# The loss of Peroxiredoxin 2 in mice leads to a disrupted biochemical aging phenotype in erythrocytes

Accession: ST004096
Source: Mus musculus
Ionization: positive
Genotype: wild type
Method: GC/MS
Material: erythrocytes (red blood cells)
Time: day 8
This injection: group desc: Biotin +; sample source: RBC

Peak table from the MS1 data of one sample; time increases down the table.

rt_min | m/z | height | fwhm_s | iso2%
6.92 | 216.2 | 1.2e5 | 2 | -
6.92 | 116.2 | 8.7e4 | 2 | -
6.92 | 189.1 | 8.3e4 | 2 | -
6.92 | 115.1 | 7.5e4 | 2 | -
6.92 | 221.3 | 7.4e4 | 2 | -
6.92 | 131.1 | 7.1e4 | 1 | -
6.92 | 114.0 | 7.0e4 | 2 | -
6.92 | 340.0 | 6.8e4 | 2 | -
6.92 | 190.1 | 6.6e4 | 1 | -
6.92 | 174.2 | 6.4e4 | 1 | -
6.92 | 149.2 | 6.3e4 | 2 | -
6.92 | 100.0 | 2.6e5 | 2 | -
6.92 | 240.4 | 2.4e5 | 1 | -
6.92 | 59.1 | 1.8e5 | 2 | -
6.92 | 113.0 | 8.3e4 | 2 | -
6.92 | 116.9 | 7.4e4 | 1 | -
6.92 | 70.0 | 6.5e4 | 2 | -
6.92 | 257.2 | 6.3e4 | 1 | -
6.92 | 256.1 | 1.9e5 | 2 | -
6.92 | 71.9 | 1.9e5 | 1 | -
6.92 | 255.2 | 1.3e5 | 1 | -
6.92 | 76.1 | 9.7e4 | 3 | -
6.92 | 58.2 | 9.0e4 | 3 | -
6.92 | 239.8 | 8.7e4 | 1 | -
6.92 | 182.3 | 7.2e4 | 2 | -
6.92 | 84.0 | 7.0e4 | 2 | -
6.92 | 86.2 | 6.9e4 | 3 | -
6.93 | 61.2 | 6.8e4 | 2 | -
6.94 | 131.1 | 7.2e4 | 1 | -
6.95 | 215.3 | 6.4e4 | 1 | -
6.96 | 221.2 | 1.4e5 | 1 | -
6.96 | 198.1 | 7.8e4 | 1 | -
6.97 | 77.3 | 1.3e5 | 1 | -
6.98 | 120.2 | 8.1e4 | 2 | -
6.99 | 51.0 | 7.7e4 | 1 | -
7.00 | 68.1 | 7.9e4 | 2 | -
7.00 | 190.7 | 6.6e4 | 1 | -
7.00 | 148.7 | 6.1e4 | 3 | -
7.01 | 282.1 | 6.1e4 | 2 | -
7.01 | 65.0 | 6.5e4 | 1 | -
7.02 | 209.1 | 1.0e5 | 2 | -
7.04 | 215.9 | 2.4e5 | 1 | -
7.04 | 172.2 | 2.3e5 | 1 | 8
7.04 | 126.2 | 1.7e5 | 1 | 14
7.04 | 146.3 | 1.1e5 | 2 | -
7.04 | 70.1 | 1.1e5 | 2 | -
7.04 | 98.0 | 7.3e4 | 1 | -
7.04 | 59.2 | 7.2e4 | 1 | -
7.04 | 216.3 | 2.8e5 | 2 | -
7.04 | 58.1 | 1.1e5 | 2 | -
7.04 | 115.2 | 7.2e4 | 2 | -
7.04 | 117.1 | 6.6e4 | 2 | -
7.05 | 71.1 | 9.5e4 | 2 | -
7.05 | 99.8 | 8.9e4 | 2 | -
7.07 | 96.0 | 8.3e4 | 3 | -
7.07 | 125.6 | 6.8e4 | 3 | -
7.08 | 51.1 | 7.5e4 | 2 | -
7.08 | 206.2 | 8.5e4 | 4 | -
7.08 | 119.8 | 7.4e4 | 1 | -
7.08 | 57.1 | 6.1e4 | 2 | -
7.09 | 69.1 | 1.6e5 | 3 | -
7.09 | 99.1 | 9.1e4 | 2 | -
7.09 | 263.4 | 6.8e4 | 1 | -
7.09 | 263.0 | 6.1e4 | 2 | -
7.09 | 76.1 | 9.6e4 | 4 | -
7.10 | 54.2 | 6.8e4 | 1 | -
7.10 | 96.1 | 2.9e5 | 1 | -
7.10 | 77.0 | 2.4e5 | 3 | -
7.10 | 111.3 | 2.2e5 | 1 | -
7.10 | 56.2 | 2.1e5 | 3 | -
7.10 | 68.1 | 1.2e5 | 1 | -
7.10 | 110.3 | 7.3e4 | 1 | -
7.10 | 82.1 | 7.0e4 | 1 | -
7.10 | 55.1 | 6.5e4 | 3 | -
7.11 | 133.1 | 9.2e4 | 4 | -
7.11 | 101.1 | 8.8e4 | 1 | -
7.11 | 220.4 | 7.0e4 | 2 | -
7.12 | 219.2 | 2.5e5 | 2 | -
7.12 | 117.1 | 2.1e5 | 1 | -
7.12 | 292.2 | 1.0e5 | 1 | -
7.12 | 149.1 | 9.9e4 | 2 | -
7.12 | 57.1 | 9.5e4 | 2 | -
7.12 | 100.1 | 8.3e4 | 1 | -
7.12 | 58.2 | 6.4e4 | 3 | -
7.12 | 281.1 | 1.2e5 | 3 | -
7.12 | 221.2 | 1.2e5 | 2 | -
7.12 | 146.2 | 9.2e4 | 4 | -
7.12 | 267.2 | 6.4e4 | 2 | -
7.12 | 85.5 | 1.1e5 | 1 | -
7.14 | 191.1 | 7.8e4 | 4 | -
7.14 | 148.1 | 1.0e5 | 1 | -
7.16 | 146.5 | 1.0e5 | 2 | -
7.18 | 193.1 | 6.2e4 | 2 | -
7.19 | 71.2 | 6.4e4 | 2 | -
7.19 | 191.1 | 7.9e4 | 3 | -
7.20 | 75.3 | 9.9e4 | 2 | -
7.20 | 86.2 | 1.6e5 | 1 | -
7.22 | 206.4 | 9.1e4 | 1 | -
7.25 | 140.1 | 1.6e5 | 1 | -
7.25 | 96.1 | 9.2e4 | 2 | -
7.25 | 253.1 | 7.4e4 | 1 | -
7.25 | 169.2 | 7.3e4 | 2 | -
7.25 | 267.1 | 2.9e5 | 1 | -
7.25 | 213.2 | 2.7e5 | 1 | -
7.25 | 97.1 | 2.2e5 | 1 | 14
7.25 | 69.1 | 2.0e5 | 2 | -
7.25 | 56.1 | 1.7e5 | 2 | -
7.25 | 68.2 | 1.3e5 | 1 | -
7.25 | 98.2 | 1.2e5 | 1 | -
7.25 | 148.1 | 1.2e5 | 2 | -
7.25 | 111.1 | 1.1e5 | 1 | -
7.25 | 177.1 | 1.1e5 | 1 | -
7.25 | 198.2 | 9.2e4 | 1 | -
7.25 | 143.1 | 8.2e4 | 1 | -
7.25 | 82.2 | 8.2e4 | 1 | -
7.25 | 95.2 | 7.4e4 | 1 | -
7.25 | 55.1 | 7.2e4 | 2 | -
7.25 | 71.3 | 7.1e4 | 3 | -
7.25 | 212.3 | 6.1e4 | 2 | -
7.26 | 72.2 | 1.9e5 | 2 | -
7.26 | 281.2 | 1.6e5 | 3 | -
7.26 | 120.1 | 9.4e4 | 2 | -
7.26 | 104.0 | 9.4e4 | 2 | -
7.26 | 146.1 | 7.5e4 | 2 | -
7.26 | 133.1 | 8.9e4 | 2 | -
7.27 | 112.4 | 7.3e4 | 1 | -
7.27 | 209.1 | 9.2e4 | 2 | -
7.29 | 58.2 | 1.5e5 | 1 | -
7.29 | 191.7 | 6.5e4 | 2 | -
7.30 | 208.0 | 1.6e5 | 4 | -
7.30 | 373.2 | 1.5e5 | 1 | -
7.30 | 206.0 | 7.0e4 | 5 | -
7.30 | 55.2 | 6.1e4 | 2 | -
7.30 | 86.0 | 6.5e4 | 2 | -
7.31 | 86.2 | 1.1e5 | 2 | -
7.32 | 120.0 | 7.7e4 | 2 | -
7.33 | 58.2 | 7.3e4 | 2 | -
7.33 | 147.9 | 6.6e4 | 3 | -
7.33 | 149.2 | 9.0e4 | 1 | -
7.33 | 148.2 | 8.7e4 | 2 | -
7.33 | 73.9 | 7.9e4 | 2 | -
7.33 | 281.4 | 7.7e4 | 2 | -
7.33 | 114.2 | 7.6e4 | 2 | -
7.34 | 95.9 | 8.3e4 | 1 | -
7.35 | 206.6 | 1.5e5 | 3 | -
7.35 | 206.1 | 6.6e4 | 4 | -
7.36 | 74.8 | 1.4e5 | 3 | -
7.36 | 76.4 | 7.1e4 | 1 | -
7.36 | 86.2 | 1.9e5 | 2 | -
7.37 | 145.9 | 9.1e4 | 1 | -
7.38 | 133.0 | 7.3e4 | 2 | -
7.39 | 209.2 | 6.3e4 | 3 | -
7.40 | 148.2 | 9.8e4 | 3 | -
7.40 | 96.2 | 8.9e4 | 2 | -
7.40 | 244.3 | 7.4e4 | 1 | -
7.40 | 146.5 | 1.3e5 | 2 | -
7.42 | 56.1 | 6.9e4 | 3 | -
7.43 | 206.5 | 9.7e4 | 2 | -
7.44 | 193.2 | 7.9e4 | 1 | -
7.46 | 95.8 | 7.5e4 | 4 | -
7.46 | 146.3 | 8.5e4 | 3 | -
7.48 | 206.5 | 1.1e5 | 4 | -
7.49 | 208.1 | 1.5e5 | 9 | -
7.49 | 72.1 | 1.2e5 | 7 | -
7.50 | 241.3 | 7.7e4 | 1 | -
7.53 | 115.1 | 7.2e4 | 1 | -
7.54 | 149.1 | 8.1e4 | 1 | -
7.55 | 56.1 | 6.2e4 | 4 | -
7.55 | 281.1 | 9.7e4 | 5 | -
7.56 | 69.0 | 1.4e5 | 12 | -
7.60 | 96.0 | 9.2e4 | 1 | -
7.62 | 86.2 | 8.5e4 | 2 | -
7.65 | 146.7 | 1.9e5 | 1 | -
7.65 | 76.7 | 8.3e4 | 2 | -
7.65 | 71.3 | 6.1e4 | 3 | -
7.66 | 191.2 | 7.8e4 | 3 | -
7.67 | 188.0 | 6.2e4 | 2 | -
7.67 | 146.2 | 1.2e5 | 2 | -
7.67 | 188.2 | 1.0e5 | 2 | -
7.67 | 208.5 | 9.9e4 | 2 | -
7.67 | 120.0 | 8.4e4 | 2 | -
7.67 | 192.1 | 7.0e4 | 1 | -
7.68 | 230.2 | 2.2e5 | 1 | -
7.68 | 133.1 | 7.4e4 | 3 | -
7.68 | 59.2 | 6.2e4 | 2 | -
7.69 | 163.1 | 2.3e5 | 2 | -
7.69 | 149.1 | 8.8e4 | 1 | -
7.70 | 131.2 | 6.7e4 | 1 | -
7.71 | 74.1 | 9.1e4 | 4 | -
7.72 | 206.3 | 7.6e4 | 5 | -
7.74 | 124.0 | 8.9e4 | 2 | -
7.75 | 124.3 | 7.1e4 | 2 | -
7.75 | 72.1 | 2.9e5 | 2 | -
7.75 | 71.1 | 2.8e5 | 1 | -
7.75 | 86.2 | 7.9e4 | 1 | -
7.75 | 58.1 | 7.3e4 | 2 | -
7.77 | 281.1 | 2.8e5 | 2 | -
7.77 | 267.2 | 6.3e4 | 1 | -
7.77 | 145.2 | 8.5e4 | 1 | -
7.77 | 77.2 | 8.0e4 | 1 | -
